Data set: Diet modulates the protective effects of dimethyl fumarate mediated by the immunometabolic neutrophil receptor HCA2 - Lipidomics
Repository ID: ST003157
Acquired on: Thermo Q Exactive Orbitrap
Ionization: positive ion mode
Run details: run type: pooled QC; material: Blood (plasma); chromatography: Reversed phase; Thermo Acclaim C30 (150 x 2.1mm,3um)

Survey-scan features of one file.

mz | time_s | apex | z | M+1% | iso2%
572.351 | 72 | 1.2e7 | - | - | -
751.941 | 72 | 1.2e7 | 2 | 86 | -
773.955 | 72 | 1.1e7 | 2 | 73 | -
512.981 | 72 | 1.1e7 | - | - | -
729.929 | 72 | 9.3e6 | 2 | 105 | -
840.496 | 72 | 9.2e6 | - | - | -
892.532 | 72 | 8.3e6 | 2 | 84 | -
795.968 | 72 | 8.3e6 | 2 | 117 | -
818.481 | 72 | 7.2e6 | - | - | -
1106.647 | 72 | 6.8e6 | - | - | -
914.545 | 72 | 5.1e6 | - | - | -
1194.696 | 72 | 4.8e6 | - | - | -
937.059 | 72 | 3.9e6 | - | - | -
721.415 | 72 | 3.7e6 | - | - | -
521.981 | 72 | 1.9e6 | - | - | -
704.882 | 73 | 1.1e7 | 2 | 56 | -
719.409 | 73 | 1.1e7 | - | - | -
543.983 | 73 | 1.0e7 | 3 | 113 | -
578.658 | 73 | 8.9e6 | - | - | -
573.334 | 73 | 8.7e6 | 3 | 100 | -
630.855 | 73 | 8.7e6 | 2 | 62 | -
652.868 | 73 | 8.1e6 | 2 | 74 | -
481.258 | 73 | 7.6e6 | - | - | -
558.659 | 73 | 7.6e6 | 3 | 122 | -
437.232 | 73 | 7.2e6 | - | - | -
569.310 | 73 | 6.2e6 | - | - | -
608.842 | 73 | 5.9e6 | - | - | -
858.973 | 73 | 5.5e6 | 2 | 92 | -
872.998 | 73 | 5.0e6 | - | - | -
588.009 | 73 | 4.9e6 | - | - | -
661.358 | 73 | 4.2e6 | - | - | -
529.643 | 73 | 4.0e6 | - | - | -
699.403 | 73 | 3.6e6 | - | - | -
607.368 | 73 | 2.8e6 | - | - | -
697.397 | 75 | 1.2e7 | - | - | -
814.945 | 75 | 1.1e7 | 2 | 84 | -
950.002 | 75 | 1.0e7 | - | - | -
941.514 | 75 | 9.6e6 | - | - | -
682.868 | 75 | 8.8e6 | 2 | 91 | -
836.959 | 75 | 8.5e6 | 1 | 70 | -
829.473 | 75 | 6.3e6 | - | - | -
845.407 | 75 | 5.9e6 | - | - | -
638.843 | 75 | 5.8e6 | - | - | -
880.985 | 75 | 5.7e6 | 2 | 71 | -
741.383 | 75 | 4.5e6 | - | - | -
1007.554 | 75 | 4.5e6 | - | - | -
829.434 | 75 | 4.2e6 | - | - | -
895.511 | 75 | 4.1e6 | - | - | -
697.898 | 75 | 3.9e6 | - | - | -
593.335 | 75 | 3.4e6 | - | - | -
873.460 | 75 | 3.4e6 | - | - | -
827.999 | 75 | 3.2e6 | - | - | -
393.206 | 75 | 3.1e6 | - | - | -
1259.650 | 77 | 1.2e7 | - | - | -
1331.728 | 77 | 1.1e7 | 1 | 60 | -
671.319 | 77 | 1.1e7 | - | - | -
1375.755 | 77 | 1.1e7 | 1 | 71 | -
1391.728 | 77 | 1.1e7 | 1 | 60 | -
1419.781 | 77 | 1.1e7 | 1 | 52 | -
1287.703 | 77 | 1.0e7 | 1 | 69 | -
1435.751 | 77 | 1.0e7 | 1 | 75 | -
935.473 | 77 | 1.0e7 | - | - | -
971.514 | 77 | 9.6e6 | 2 | 112 | -
1199.652 | 77 | 9.6e6 | 1 | 70 | -
1303.676 | 77 | 9.5e6 | 1 | 75 | -
1155.625 | 77 | 8.7e6 | - | - | -
619.306 | 77 | 8.6e6 | - | - | -
1479.780 | 77 | 8.4e6 | 1 | 93 | -
1171.599 | 77 | 6.9e6 | - | - | -
1507.832 | 77 | 6.8e6 | 1 | 78 | -
1463.805 | 77 | 6.6e6 | 1 | 99 | -
1567.832 | 77 | 5.9e6 | 1 | 89 | -
1127.572 | 77 | 5.9e6 | - | - | -
963.528 | 77 | 5.5e6 | 2 | 122 | -
1523.805 | 77 | 5.2e6 | 1 | 104 | -
757.355 | 77 | 4.0e6 | - | - | -
585.283 | 77 | 3.5e6 | - | - | -
1067.573 | 77 | 3.4e6 | - | - | -
616.828 | 77 | 3.4e6 | - | - | -
629.308 | 77 | 3.2e6 | - | - | -
541.257 | 77 | 2.9e6 | - | - | -
1347.703 | 80 | 1.1e7 | 1 | 71 | -
1243.677 | 80 | 1.1e7 | 1 | 73 | 38
1111.597 | 80 | 8.6e6 | - | - | -
1216.625 | 80 | 6.5e6 | - | - | -
305.154 | 80 | 5.4e6 | - | - | -
785.410 | 80 | 4.0e6 | - | - | -
606.365 | 82 | 8.1e6 | - | - | -
708.921 | 82 | 3.8e6 | - | - | -
441.243 | 82 | 3.2e6 | - | - | -
395.266 | 85 | 3.1e6 | - | - | -
528.326 | 85 | 2.9e6 | - | - | -
587.028 | 85 | 2.7e6 | - | - | -
480.274 | 88 | 2.7e6 | - | - | -
533.322 | 88 | 2.6e6 | - | - | -
498.285 | 88 | 2.3e6 | - | - | -
346.007 | 88 | 1.7e6 | - | - | -
516.296 | 88 | 1.4e6 | - | - | -
427.264 | 91 | 7.8e6 | 1 | 23 | -
293.096 | 91 | 2.3e6 | - | - | -
302.017 | 91 | 1.2e6 | - | - | -
842.534 | 91 | 9.7e5 | 2 | 72 | -
387.271 | 91 | 8.5e5 | - | - | -
864.545 | 91 | 7.5e5 | 1 | 64 | -
507.306 | 91 | 7.1e5 | - | - | -
820.520 | 91 | 6.8e5 | 2 | 133 | -
504.168 | 93 | 9.5e6 | 1 | 27 | 36
443.237 | 93 | 2.6e6 | 1 | 27 | -
490.194 | 93 | 2.6e6 | 1 | 30 | 69
250.176 | 93 | 1.3e6 | - | - | -
495.149 | 93 | 1.3e6 | - | - | -
321.240 | 93 | 1.1e6 | - | - | -
464.280 | 93 | 1.1e6 | - | - | -
467.270 | 93 | 9.3e5 | 1 | 34 | 18
497.146 | 93 | 8.9e5 | - | - | -
279.092 | 93 | 7.1e5 | - | - | -
799.009 | 93 | 4.3e5 | 2 | 65 | -
277.214 | 93 | 3.4e5 | - | - | -
656.422 | 93 | 3.3e5 | - | - | -
533.122 | 93 | 3.2e5 | - | - | -
526.170 | 93 | 2.6e5 | - | - | -
512.331 | 95 | 2.2e6 | 1 | 23 | -
353.227 | 95 | 1.8e6 | 1 | 20 | -
501.286 | 95 | 1.7e6 | 1 | 35 | -
389.154 | 95 | 1.1e6 | - | - | -
289.105 | 95 | 1.0e6 | 1 | 17 | -
439.275 | 95 | 9.6e5 | - | - | -
295.225 | 95 | 7.2e5 | 1 | 31 | -
405.128 | 95 | 5.9e5 | - | - | -
536.331 | 95 | 5.7e5 | - | - | -
886.559 | 95 | 5.7e5 | 2 | 111 | -
534.314 | 95 | 4.3e5 | 1 | 42 | -
500.301 | 95 | 4.0e5 | - | - | -
763.974 | 95 | 3.2e5 | - | - | -
689.080 | 95 | 3.0e5 | - | - | -
302.148 | 98 | 7.4e5 | - | - | -
369.201 | 98 | 6.9e5 | 1 | 28 | -
587.151 | 98 | 5.2e5 | - | - | -
603.125 | 98 | 4.3e5 | - | - | -
771.481 | 98 | 3.5e5 | - | - | -
919.570 | 98 | 3.1e5 | - | - | -
620.169 | 98 | 3.0e5 | - | - | -
301.096 | 98 | 3.0e5 | - | - | -
264.194 | 98 | 2.4e5 | - | - | -
607.120 | 98 | 2.3e5 | - | - | -
410.287 | 98 | 2.1e5 | - | - | -
582.196 | 99 | 2.0e6 | 1 | 32 | 101
589.149 | 99 | 4.1e5 | - | - | -
873.333 | 99 | 3.5e5 | - | - | -
875.878 | 99 | 2.8e5 | - | - | -
471.265 | 99 | 2.7e5 | - | - | -
704.041 | 99 | 2.5e5 | - | - | -
667.096 | 99 | 2.5e5 | - | - | -
900.067 | 99 | 2.5e5 | - | - | -
586.190 | 101 | 6.2e5 | 1 | 25 | -
435.211 | 101 | 3.4e5 | - | - | -
368.277 | 101 | 3.2e5 | - | - | -
415.209 | 101 | 2.6e5 | - | - | -
344.277 | 103 | 3.3e6 | 1 | 19 | -
538.347 | 103 | 6.8e5 | 1 | 32 | -
316.163 | 103 | 6.2e5 | - | - | -
761.322 | 103 | 5.7e5 | 1 | 55 | 34
560.331 | 103 | 4.0e5 | 1 | 39 | -
542.318 | 103 | 3.3e5 | 1 | 43 | -
584.330 | 103 | 3.1e5 | - | - | -
877.554 | 103 | 3.0e5 | 2 | 80 | -
739.340 | 103 | 2.8e5 | - | - | -
453.165 | 103 | 2.2e5 | - | - | -
618.172 | 103 | 2.1e5 | - | - | -
755.315 | 103 | 2.1e5 | - | - | -
409.253 | 105 | 2.2e6 | 1 | 23 | -
425.227 | 105 | 1.9e6 | 1 | 24 | -
379.128 | 105 | 1.3e6 | 1 | 26 | 8
753.471 | 105 | 7.0e5 | 1 | 67 | -
343.293 | 105 | 3.5e5 | - | - | -
769.444 | 105 | 3.0e5 | 1 | 50 | -
734.384 | 105 | 2.9e5 | 1 | 48 | -
256.298 | 105 | 2.9e5 | - | - | -
351.250 | 105 | 2.4e5 | - | - | -
303.120 | 105 | 2.1e5 | - | - | -
358.198 | 106 | 9.9e5 | - | - | -
697.125 | 106 | 2.5e5 | - | - | -
611.313 | 106 | 2.1e5 | - | - | -
462.256 | 108 | 4.0e6 | 1 | 22 | 4
478.230 | 108 | 1.8e6 | 1 | 23 | -
676.195 | 108 | 1.4e6 | 1 | 29 | 42
422.263 | 108 | 5.7e5 | 1 | 27 | -
919.236 | 108 | 3.1e5 | - | - | -
890.889 | 108 | 2.6e5 | - | - | -
411.269 | 108 | 2.6e5 | - | - | -
698.025 | 108 | 2.6e5 | - | - | -
445.229 | 108 | 2.5e5 | - | - | -
674.198 | 109 | 9.5e5 | 1 | 30 | -
403.182 | 109 | 3.2e5 | - | - | -
682.059 | 109 | 2.2e5 | - | - | -
848.369 | 109 | 2.2e5 | - | - | -
540.362 | 111 | 6.7e5 | 1 | 26 | -
355.260 | 111 | 3.5e5 | 1 | 25 | -
878.562 | 111 | 3.4e5 | - | - | -
635.744 | 111 | 3.2e5 | - | - | -
